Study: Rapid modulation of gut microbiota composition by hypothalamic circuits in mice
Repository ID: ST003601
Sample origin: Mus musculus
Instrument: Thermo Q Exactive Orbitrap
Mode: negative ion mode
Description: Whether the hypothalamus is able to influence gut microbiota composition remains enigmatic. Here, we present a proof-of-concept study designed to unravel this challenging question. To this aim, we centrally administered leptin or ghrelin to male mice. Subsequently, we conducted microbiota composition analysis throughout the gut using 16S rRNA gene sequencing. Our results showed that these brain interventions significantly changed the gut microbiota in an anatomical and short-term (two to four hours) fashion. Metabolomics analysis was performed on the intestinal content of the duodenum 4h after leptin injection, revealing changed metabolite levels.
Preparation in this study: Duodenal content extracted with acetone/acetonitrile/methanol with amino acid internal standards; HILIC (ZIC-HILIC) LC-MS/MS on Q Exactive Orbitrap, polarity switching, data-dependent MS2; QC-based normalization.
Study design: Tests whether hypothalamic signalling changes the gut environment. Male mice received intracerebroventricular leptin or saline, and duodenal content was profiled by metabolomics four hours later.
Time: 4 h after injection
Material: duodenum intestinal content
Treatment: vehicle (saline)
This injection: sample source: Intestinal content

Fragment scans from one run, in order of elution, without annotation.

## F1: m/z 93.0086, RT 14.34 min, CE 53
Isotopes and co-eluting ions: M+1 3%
93.010 <100>
91.145 <78>

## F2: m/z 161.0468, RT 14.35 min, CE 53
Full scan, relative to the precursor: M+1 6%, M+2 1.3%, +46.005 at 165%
119.306 <99>
113.783 <100>
91.991 <91>
77.451 <91>
74.235 <89>
73.838 <100>
61.982 <90>
56.194 <89>

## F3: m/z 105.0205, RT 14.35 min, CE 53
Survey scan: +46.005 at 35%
105.021 <25>
83.998 <14>
73.539 <12>
66.730 <14>
66.170 <13>
59.014 <100>

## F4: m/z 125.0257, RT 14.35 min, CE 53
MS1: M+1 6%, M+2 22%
125.026 <100>
107.156 <59>
91.990 <86>
88.981 <59>
84.758 <53>
68.609 <49>
66.125 <54>
61.402 <48>

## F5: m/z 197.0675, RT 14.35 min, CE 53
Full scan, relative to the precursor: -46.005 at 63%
186.444 <90>
153.682 <92>
150.051 <83>
112.275 <86>
96.314 <82>
91.989 <100>
81.332 <100>
67.170 <72>
58.237 <68>
57.257 <72>

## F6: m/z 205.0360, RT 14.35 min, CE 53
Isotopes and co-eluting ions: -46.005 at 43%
163.588 <53>
151.410 <49>
140.951 <50>
128.561 <52>
91.992 <100>
69.674 <55>
57.466 <46>
51.663 <43>

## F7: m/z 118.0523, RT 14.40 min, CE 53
118.053 <37>
92.921 <32>
74.025 <100>
72.009 <50>

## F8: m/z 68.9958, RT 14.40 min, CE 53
55.022 <100>

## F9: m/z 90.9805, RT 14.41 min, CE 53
63.528 <90>
60.079 <96>
52.792 <100>
52.363 <94>

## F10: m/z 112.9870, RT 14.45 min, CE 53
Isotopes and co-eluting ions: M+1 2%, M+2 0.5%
112.987 <4>
68.996 <100>

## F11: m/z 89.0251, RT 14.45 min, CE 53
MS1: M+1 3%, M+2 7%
89.025 <100>
71.014 <3>
66.054 <1>
64.657 <1>
64.350 <1>
63.217 <1>
59.450 <1>
56.184 <1>

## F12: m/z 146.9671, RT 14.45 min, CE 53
61.988 <100>

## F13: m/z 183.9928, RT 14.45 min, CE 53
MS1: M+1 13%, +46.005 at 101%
113.991 <12>
91.990 <11>
69.999 <37>
68.996 <100>
62.930 <6>

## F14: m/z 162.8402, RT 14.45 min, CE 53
162.841 <100>
74.935 <23>
69.930 <20>
61.989 <43>

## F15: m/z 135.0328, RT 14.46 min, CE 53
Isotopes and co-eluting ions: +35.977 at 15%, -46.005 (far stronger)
135.032 <69>
122.164 <12>
92.026 <100>
91.991 <16>
89.025 <43>
66.010 <14>
65.015 <42>
62.996 <11>

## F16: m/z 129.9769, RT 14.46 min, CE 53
121.881 <8>
91.990 <11>
88.862 <8>
88.042 <12>
85.026 <7>
65.093 <7>
61.988 <100>
56.993 <6>

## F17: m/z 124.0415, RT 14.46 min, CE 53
124.042 <100>
112.432 <53>
107.582 <53>
87.761 <48>
86.706 <61>
70.673 <48>

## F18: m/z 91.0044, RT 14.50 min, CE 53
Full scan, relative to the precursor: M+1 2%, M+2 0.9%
75.211 <100>
56.244 <86>

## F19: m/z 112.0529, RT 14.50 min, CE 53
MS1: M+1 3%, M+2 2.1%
112.053 <100>
83.426 <2>
80.226 <2>
79.252 <2>
74.862 <2>
71.640 <2>

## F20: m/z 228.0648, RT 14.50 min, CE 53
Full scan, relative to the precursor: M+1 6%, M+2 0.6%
168.044 <6>
91.992 <3>
78.959 <100>

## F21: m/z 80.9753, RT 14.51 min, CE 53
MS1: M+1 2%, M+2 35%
61.686 <81>
51.812 <100>
51.810 <76>
51.194 <70>

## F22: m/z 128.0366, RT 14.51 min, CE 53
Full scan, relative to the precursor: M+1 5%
128.037 <100>
97.179 <7>
91.460 <9>
61.874 <7>

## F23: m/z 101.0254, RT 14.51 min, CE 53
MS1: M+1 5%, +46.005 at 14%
101.026 <100>
91.990 <72>
73.030 <79>
59.014 <42>

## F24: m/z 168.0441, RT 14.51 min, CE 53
109.541 <2>
80.160 <2>
78.959 <100>
72.272 <2>
64.433 <2>
55.218 <2>

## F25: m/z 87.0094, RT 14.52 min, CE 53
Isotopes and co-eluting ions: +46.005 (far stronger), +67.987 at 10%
87.010 <100>
66.139 <24>
58.393 <20>
58.298 <21>
53.665 <19>
51.487 <26>
50.875 <22>

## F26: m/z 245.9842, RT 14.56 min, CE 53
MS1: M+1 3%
151.923 <2>
61.988 <100>
58.017 <2>

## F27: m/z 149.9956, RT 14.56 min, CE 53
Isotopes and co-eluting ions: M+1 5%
149.996 <100>
105.663 <53>
91.993 <66>
85.705 <50>
82.854 <65>
73.796 <60>
72.117 <59>
69.517 <52>
63.315 <47>
62.466 <48>
59.618 <54>
55.218 <45>

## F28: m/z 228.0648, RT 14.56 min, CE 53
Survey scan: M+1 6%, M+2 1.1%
182.990 <7>
112.987 <30>
78.960 <7>
68.996 <100>

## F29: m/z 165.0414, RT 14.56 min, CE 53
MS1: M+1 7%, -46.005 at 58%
165.043 <37>
131.830 <26>
127.012 <28>
98.131 <24>
91.991 <100>
75.009 <63>
54.988 <23>

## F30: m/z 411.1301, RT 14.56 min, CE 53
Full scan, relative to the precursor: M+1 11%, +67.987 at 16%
228.065 <8>
213.145 <7>
91.990 <13>
78.959 <100>
54.932 <5>

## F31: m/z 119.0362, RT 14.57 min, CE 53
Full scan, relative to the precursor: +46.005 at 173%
116.766 <23>
85.558 <21>
75.865 <21>
75.371 <24>
74.811 <21>
72.534 <27>
71.674 <27>
59.357 <22>
59.014 <100>
58.964 <21>
58.185 <22>
56.173 <22>

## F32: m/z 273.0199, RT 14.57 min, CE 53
205.782 <13>
112.987 <16>
91.991 <29>
89.025 <40>
68.996 <100>

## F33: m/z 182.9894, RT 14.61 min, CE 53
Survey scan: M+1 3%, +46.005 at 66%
112.987 <24>
68.996 <100>

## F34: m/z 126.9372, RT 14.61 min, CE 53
117.121 <20>
98.992 <18>
82.947 <100>
82.040 <20>

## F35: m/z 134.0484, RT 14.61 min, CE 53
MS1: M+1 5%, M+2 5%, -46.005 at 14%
134.049 <100>
116.008 <25>
107.038 <35>
92.026 <22>
91.991 <24>

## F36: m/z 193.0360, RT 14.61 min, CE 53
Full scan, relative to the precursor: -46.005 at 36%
166.899 <100>
161.092 <86>
135.858 <88>
120.125 <87>
91.991 <99>
88.989 <95>

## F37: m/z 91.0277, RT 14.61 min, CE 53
80.945 <95>
67.997 <100>
55.376 <86>
54.116 <95>
53.045 <81>
51.229 <88>

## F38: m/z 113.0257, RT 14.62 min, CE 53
91.990 <3>
68.996 <100>

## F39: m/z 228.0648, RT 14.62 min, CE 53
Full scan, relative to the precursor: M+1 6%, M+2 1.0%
145.054 <15>
113.990 <14>
112.987 <24>
91.993 <19>
80.964 <20>
78.959 <32>
69.999 <26>
68.996 <100>
68.924 <11>

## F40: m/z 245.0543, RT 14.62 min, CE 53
111.470 <12>
82.605 <10>
67.556 <9>
65.645 <9>
64.044 <10>
61.988 <100>
55.947 <8>
